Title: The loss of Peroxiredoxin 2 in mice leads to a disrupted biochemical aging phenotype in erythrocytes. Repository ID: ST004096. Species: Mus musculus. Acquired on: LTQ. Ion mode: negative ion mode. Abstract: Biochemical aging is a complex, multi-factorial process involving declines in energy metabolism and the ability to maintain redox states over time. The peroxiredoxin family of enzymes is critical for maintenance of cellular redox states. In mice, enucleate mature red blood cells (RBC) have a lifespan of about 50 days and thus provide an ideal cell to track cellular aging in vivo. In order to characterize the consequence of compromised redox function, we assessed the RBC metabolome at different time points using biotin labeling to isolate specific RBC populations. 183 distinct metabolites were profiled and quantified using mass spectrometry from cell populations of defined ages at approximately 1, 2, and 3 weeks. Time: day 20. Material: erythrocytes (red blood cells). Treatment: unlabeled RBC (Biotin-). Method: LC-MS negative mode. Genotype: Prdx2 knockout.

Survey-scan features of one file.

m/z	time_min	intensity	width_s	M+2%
562.2	1.90	1.2e3	4	22
210.0	1.90	1.5e3	5	-
220.2	1.91	1.0e3	10	-
164.1	1.92	5.6e3	4	-
435.0	1.94	6.9e3	2	20
377.2	1.94	2.2e3	3	-
111.2	1.94	1.9e3	7	-
295.2	1.94	1.4e3	4	-
223.0	1.95	3.5e3	3	-
443.0	1.95	3.3e3	4	-
261.1	1.95	1.5e3	10	-
221.1	1.95	1.4e3	4	-
758.1	1.96	1.8e3	2	26
247.0	1.96	1.1e3	6	-
312.6	1.96	1.0e3	5	-
328.1	1.97	1.8e3	3	-
217.0	1.97	1.5e3	6	-
344.3	1.97	1.2e3	5	-
266.2	1.97	1.0e3	5	-
286.5	1.97	1.1e3	4	-
178.1	1.98	7.4e3	2	-
204.1	1.99	1.0e3	10	-
363.1	2.00	1.1e3	4	-
120.3	2.00	2.4e3	12	-
193.1	2.00	2.1e3	3	-
329.8	2.00	9.6e2	5	-
250.9	2.02	1.4e3	5	-
132.2	2.03	3.5e3	4	-
244.9	2.03	2.2e3	12	-
222.3	2.03	1.7e3	5	-
391.2	2.03	9.9e2	2	-
444.1	2.04	2.8e3	4	-
314.3	2.04	9.9e2	6	-
465.1	2.05	1.5e3	5	-
266.6	2.05	1.1e3	6	-
250.3	2.06	1.1e3	6	-
427.1	2.07	3.4e3	2	10
445.1	2.07	1.2e3	4	-
443.0	2.08	1.2e4	2	-
138.1	2.09	6.8e3	2	-
236.9	2.10	1.5e3	3	-
246.9	2.10	9.9e2	5	-
222.0	2.11	2.7e3	4	-
758.3	2.11	2.0e3	2	-
250.9	2.11	1.4e3	2	-
278.2	2.12	1.0e3	5	-
156.2	2.14	1.5e3	10	-
648.5	2.14	1.7e3	3	-
299.2	2.14	1.0e3	6	-
624.7	2.15	1.1e4	2	-
269.2	2.15	8.7e3	3	16
292.0	2.15	6.2e3	3	-
939.9	2.15	5.7e3	2	-
281.3	2.15	4.5e3	2	-
241.2	2.15	4.3e3	2	-
478.2	2.15	3.8e3	4	-
938.9	2.15	3.6e3	3	-
240.3	2.15	2.6e3	4	-
300.8	2.15	2.4e3	2	-
257.2	2.15	2.1e3	3	-
306.1	2.15	2.1e3	6	-
244.1	2.15	2.0e3	3	-
647.7	2.15	1.8e3	4	-
731.0	2.15	1.7e3	2	-
475.3	2.15	1.2e3	2	-
477.1	2.15	1.2e3	4	-
340.2	2.15	1.2e3	3	-
770.9	2.15	1.1e3	4	-
455.3	2.15	1.1e3	4	-
328.2	2.15	1.0e3	5	-
275.6	2.15	9.8e2	3	-
439.2	2.16	7.2e3	4	-
252.8	2.16	7.0e3	4	-
624.1	2.16	5.7e3	2	-
835.2	2.16	4.0e3	2	-
225.2	2.16	3.7e3	2	-
478.6	2.16	2.6e3	3	-
834.1	2.16	2.2e3	1	-
246.2	2.16	2.1e3	16	-
225.9	2.16	2.1e3	2	-
452.8	2.16	1.8e3	2	-
224.2	2.16	1.6e3	3	-
218.2	2.16	1.5e3	10	-
452.0	2.16	1.3e3	3	-
663.3	2.16	9.9e2	3	-
339.2	2.17	1.3e3	2	-
647.1	2.17	2.9e3	2	-
427.1	2.17	2.5e3	2	-
438.3	2.17	1.7e3	4	-
203.1	2.18	3.0e3	2	-
670.3	2.18	1.3e3	5	-
308.0	2.20	1.3e3	2	-
179.1	2.23	6.9e3	3	-
417.2	2.23	3.8e3	2	-
215.1	2.23	2.8e3	4	-
194.1	2.23	1.1e3	10	-
192.1	2.24	3.6e3	2	-
249.1	2.24	1.4e3	3	-
784.1	2.26	3.9e3	2	-
329.7	2.26	1.1e3	9	-
191.2	2.26	3.1e3	2	-
246.9	2.26	1.4e3	6	-
250.2	2.27	9.6e2	8	-
251.0	2.28	1.3e3	4	-
357.0	2.29	9.6e2	2	-
267.0	2.30	1.6e3	6	-
439.2	2.30	1.0e3	2	-
417.3	2.31	3.0e3	2	-
559.2	2.32	1.1e3	2	-
558.0	2.32	1.0e3	2	-
312.2	2.33	1.1e3	6	-
391.1	2.34	3.4e3	2	13
245.0	2.35	1.7e3	16	-
329.2	2.35	1.0e3	5	-
383.2	2.36	1.5e3	2	-
176.2	2.37	1.6e3	15	-
266.7	2.37	1.4e3	3	-
476.2	2.39	1.0e3	3	-
259.0	2.40	1.2e3	15	-
295.2	2.41	2.4e3	2	-
286.6	2.41	1.1e3	11	-
338.8	2.42	9.7e2	2	-
250.7	2.43	2.1e3	7	-
210.1	2.44	1.7e3	2	-
206.1	2.45	6.9e3	2	-
238.2	2.45	3.0e3	2	-
267.1	2.45	1.6e3	3	-
218.2	2.46	9.7e2	11	-
246.0	2.47	1.6e3	6	-
417.3	2.48	3.2e3	2	-
316.7	2.48	1.8e3	8	-
379.0	2.48	9.7e2	2	-
334.6	2.49	1.5e3	11	-
358.2	2.49	1.2e3	2	-
126.2	2.50	9.6e3	2	-
272.1	2.50	1.7e3	3	-
275.0	2.51	1.2e3	4	-
439.3	2.53	1.0e3	2	-
160.3	2.53	2.4e3	6	-
427.1	2.53	2.2e3	3	-
156.4	2.54	2.1e3	10	-
250.3	2.54	1.3e3	5	-
237.1	2.55	1.4e3	6	-
312.3	2.55	1.3e3	2	-
312.9	2.56	1.9e3	5	-
249.1	2.56	1.0e3	5	-
530.4	2.57	9.9e2	4	-
372.7	2.58	1.2e3	2	-
306.3	2.58	1.0e3	4	-
357.0	2.60	1.6e3	4	-
558.1	2.60	1.1e3	3	-
282.3	2.60	1.1e3	25	-
299.2	2.60	1.0e3	16	-
417.0	2.62	1.3e3	2	-
144.3	2.63	3.1e3	10	-
240.2	2.63	1.8e3	4	-
313.2	2.63	1.1e3	1	-
328.4	2.64	1.6e3	24	-
295.2	2.64	1.3e3	4	-
202.4	2.64	1.3e3	2	-
204.3	2.64	1.1e3	3	-
389.1	2.65	2.5e3	2	-
417.4	2.65	1.8e3	1	-
194.1	2.66	1.9e3	5	-
350.6	2.66	1.1e3	18	-
418.3	2.66	1.1e3	12	-
257.2	2.66	1.0e3	6	-
312.6	2.66	2.2e3	6	-
236.2	2.66	1.6e3	3	-
329.8	2.66	1.2e3	6	-
440.2	2.66	1.0e3	4	-
286.7	2.67	3.1e3	3	26
225.1	2.67	2.8e3	3	-
439.1	2.67	1.5e3	3	-
300.6	2.67	1.3e3	2	-
266.7	2.68	1.7e3	6	-
434.1	2.68	1.1e3	2	-
301.1	2.68	9.8e2	5	-
471.3	2.69	1.7e3	2	-
242.4	2.69	2.3e3	4	-
329.0	2.71	1.4e3	11	-
237.1	2.71	1.2e3	4	-
187.1	2.72	5.6e3	3	-
271.2	2.72	1.5e3	11	-
248.1	2.72	1.1e3	3	-
373.0	2.72	1.1e3	4	-
606.1	2.72	1.0e3	2	-
252.3	2.73	1.1e3	4	-
460.1	2.73	3.8e3	4	-
369.0	2.73	1.2e3	2	-
204.1	2.73	1.1e3	7	-
226.1	2.73	1.0e3	7	-
360.1	2.74	6.5e3	4	-
367.1	2.74	1.2e3	3	-
246.2	2.75	1.9e3	7	-
206.2	2.75	1.8e3	3	-
238.1	2.76	3.2e3	2	-
203.0	2.76	3.0e3	6	-
361.1	2.76	2.5e3	3	-
362.1	2.76	2.4e3	4	-
328.5	2.77	1.6e3	6	-
279.2	2.77	1.2e3	22	-
178.1	2.79	1.2e4	2	-
177.1	2.79	3.6e3	4	-
176.1	2.79	1.4e3	6	-
373.3	2.79	1.2e3	3	-
268.5	2.79	1.2e3	6	-
306.1	2.79	1.0e3	9	-
329.5	2.79	1.0e3	5	-
156.3	2.79	1.7e3	12	-
264.6	2.79	1.2e3	4	-
191.2	2.80	3.5e3	2	-
192.1	2.80	1.1e3	4	-
274.7	2.80	1.0e3	4	-
265.2	2.81	1.1e3	8	-
329.0	2.82	1.4e3	4	-
450.3	2.82	9.9e2	5	-
413.2	2.83	3.3e3	2	-
334.6	2.83	2.2e3	7	-
515.3	2.83	1.7e3	2	-
461.6	2.83	1.1e3	3	-
239.1	2.84	1.5e3	17	-
412.5	2.84	1.3e3	4	-
372.9	2.84	1.2e3	4	-
210.2	2.84	1.2e3	4	-
226.3	2.84	1.2e3	4	-
362.9	2.84	9.9e2	2	-
440.6	2.84	9.7e2	2	-
250.7	2.85	3.3e3	8	-
228.2	2.85	2.3e3	12	-
330.5	2.85	2.1e3	16	-
312.5	2.85	1.7e3	11	-
333.5	2.85	1.6e3	6	-
434.0	2.85	1.1e3	6	-
252.0	2.86	1.0e3	2	-
228.9	2.86	8.0e3	21	-
438.9	2.86	1.0e3	3	-
574.0	2.87	1.6e3	3	-
574.4	2.88	1.4e3	5	-
299.6	2.88	1.2e3	2	-
293.3	2.88	1.2e3	8	-
387.2	2.88	1.1e3	4	-
641.8	2.88	4.6e3	3	-
215.1	2.88	2.7e3	8	-
128.2	2.88	1.7e3	3	-
238.0	2.88	1.7e3	4	-
209.9	2.88	1.7e3	3	-
495.0	2.88	1.5e3	4	-
476.2	2.88	1.3e3	1	-
223.1	2.89	3.3e3	3	-
215.9	2.89	2.8e3	2	-
474.1	2.89	2.8e3	2	-
216.9	2.89	2.7e3	2	-
893.9	2.89	2.2e3	3	-
437.1	2.89	1.7e3	3	-
423.1	2.89	1.5e3	4	-
327.2	2.89	1.0e3	3	-
383.1	2.89	1.0e3	2	-
441.1	2.89	9.7e2	1	-
281.8	2.90	1.2e4	4	-
421.1	2.90	1.2e4	3	-
234.0	2.90	1.1e4	3	-
419.1	2.90	9.8e3	3	-
257.1	2.90	4.7e3	3	-
494.7	2.90	3.7e3	2	-
821.0	2.90	2.0e3	2	-
237.1	2.90	2.0e3	3	-
296.2	2.90	2.0e3	3	-
321.2	2.90	1.6e3	3	-
224.0	2.90	1.5e3	3	-
315.2	2.90	1.5e3	6	-
434.8	2.90	1.4e3	3	-
287.0	2.90	1.4e3	4	-
358.8	2.90	1.3e3	3	-
504.9	2.90	1.1e3	4	-
367.7	2.90	9.7e2	3	-
236.0	2.91	6.8e3	3	-
284.1	2.91	6.4e3	3	25
257.5	2.91	3.6e3	3	-
120.4	2.91	3.2e3	18	-
496.9	2.91	1.8e3	3	-
242.3	2.91	1.5e3	9	-
217.3	2.91	1.5e3	3	-
110.3	2.91	1.5e3	7	-
597.6	2.91	1.4e3	3	-
363.0	2.91	1.4e3	3	-
270.3	2.91	1.3e3	6	-
618.2	2.91	1.0e3	3	-
527.6	2.91	1.0e3	3	-
639.8	2.91	2.9e3	3	-
142.3	2.91	2.1e3	3	-
204.6	2.91	1.6e3	3	-
321.8	2.91	1.3e3	4	-
300.2	2.91	1.2e3	4	-
140.2	2.91	1.2e3	4	-
243.1	2.92	3.0e3	6	-
360.1	2.92	2.1e3	3	-
422.1	2.92	2.1e3	3	-
238.3	2.92	1.6e3	2	-
502.8	2.92	1.5e3	3	-
191.2	2.93	3.5e3	3	-
643.8	2.93	1.0e3	2	-
178.1	2.94	9.6e3	2	-
204.1	2.94	1.6e3	2	-
387.5	2.94	1.2e3	3	-
413.2	2.94	3.0e3	3	-
365.7	2.94	2.5e3	2	-
559.4	2.94	2.2e3	2	-
366.8	2.94	1.1e3	3	-
241.2	2.95	3.6e3	7	-
373.3	2.96	1.2e3	6	-
297.2	2.97	4.0e3	2	-
259.3	2.97	1.2e3	4	-
313.0	2.97	1.1e3	5	-
329.5	2.99	1.1e3	11	-
189.1	3.00	2.7e3	3	-
247.0	3.01	1.0e3	6	-
282.2	3.02	1.2e3	10	-
374.7	3.02	9.6e2	5	-
334.5	3.03	2.5e3	8	26
418.4	3.03	1.4e3	5	-
252.4	3.03	1.1e3	5	-
356.5	3.03	1.1e3	7	-
266.6	3.04	1.5e3	9	-
250.7	3.04	3.7e3	11	-
268.1	3.04	2.7e3	3	-
160.2	3.05	1.7e3	11	-
264.3	3.05	1.0e3	10	-
312.4	3.06	2.3e3	6	-
372.8	3.06	1.6e3	5	-
603.4	3.06	1.5e3	2	-
356.8	3.06	1.3e3	4	-
556.1	3.07	1.4e3	2	-
440.1	3.07	1.2e3	5	-
228.9	3.07	7.5e3	11	-
350.6	3.07	1.6e3	10	-
202.2	3.09	2.4e3	2	-
267.1	3.09	1.5e3	11	-
419.0	3.09	1.0e3	4	-
646.6	3.09	9.9e2	3	-
228.2	3.10	6.4e3	3	-
396.2	3.10	1.1e3	6	-
462.2	3.10	5.3e3	2	-
250.2	3.10	1.7e3	5	-
270.2	3.10	1.1e3	11	-
286.5	3.11	1.4e3	3	-
385.2	3.11	1.4e3	2	-
144.3	3.12	3.0e3	5	-
192.2	3.12	1.2e3	4	-
592.6	3.12	1.2e3	4	-
325.8	3.13	5.5e3	3	-
311.2	3.13	2.7e3	3	-
314.4	3.13	1.1e3	7	-
427.1	3.13	1.1e3	3	-
305.7	3.13	1.3e4	2	-
485.9	3.13	1.2e4	2	-
304.9	3.13	1.1e4	1	-
287.7	3.13	8.5e3	2	-
509.0	3.13	6.7e3	2	-
289.8	3.13	4.9e3	3	21
302.7	3.13	4.5e3	5	-
507.0	3.13	4.0e3	3	-
511.0	3.13	4.0e3	3	-
289.1	3.13	3.4e3	2	-
120.4	3.13	3.0e3	4	-
775.7	3.13	2.7e3	2	-
326.9	3.13	2.3e3	3	-
773.7	3.13	1.6e3	3	-
777.6	3.13	1.1e3	4	-
272.2	3.13	1.1e3	5	-
365.5	3.13	1.0e3	4	-
327.9	3.14	4.2e3	4	-
327.2	3.14	2.2e3	3	-
278.0	3.14	2.1e3	3	-
429.0	3.14	1.5e3	4	-
156.3	3.14	1.3e3	7	-
293.2	3.14	1.0e3	2	-
258.7	3.15	1.6e3	4	-
409.6	3.16	2.0e3	3	-
304.6	3.16	1.2e3	3	-
484.2	3.16	2.0e3	2	-
411.8	3.16	1.2e3	2	-
222.6	3.16	1.2e3	2	-
385.1	3.17	2.0e3	2	-
192.1	3.17	1.4e3	3	-
267.2	3.18	9.8e2	4	-
434.2	3.19	3.6e3	2	-
328.9	3.19	2.1e3	7	-
258.3	3.19	1.0e3	5	-
280.6	3.20	1.1e3	7	-
329.3	3.21	1.4e3	2	-
462.2	3.22	9.2e3	2	-
461.4	3.22	1.5e3	5	-
363.3	3.23	1.5e3	25	-
518.3	3.23	1.3e3	4	-
448.1	3.23	1.1e3	2	-
316.7	3.23	4.0e3	14	-
211.1	3.23	2.9e3	5	-
278.3	3.23	1.2e3	5	-
312.5	3.25	2.1e3	21	-
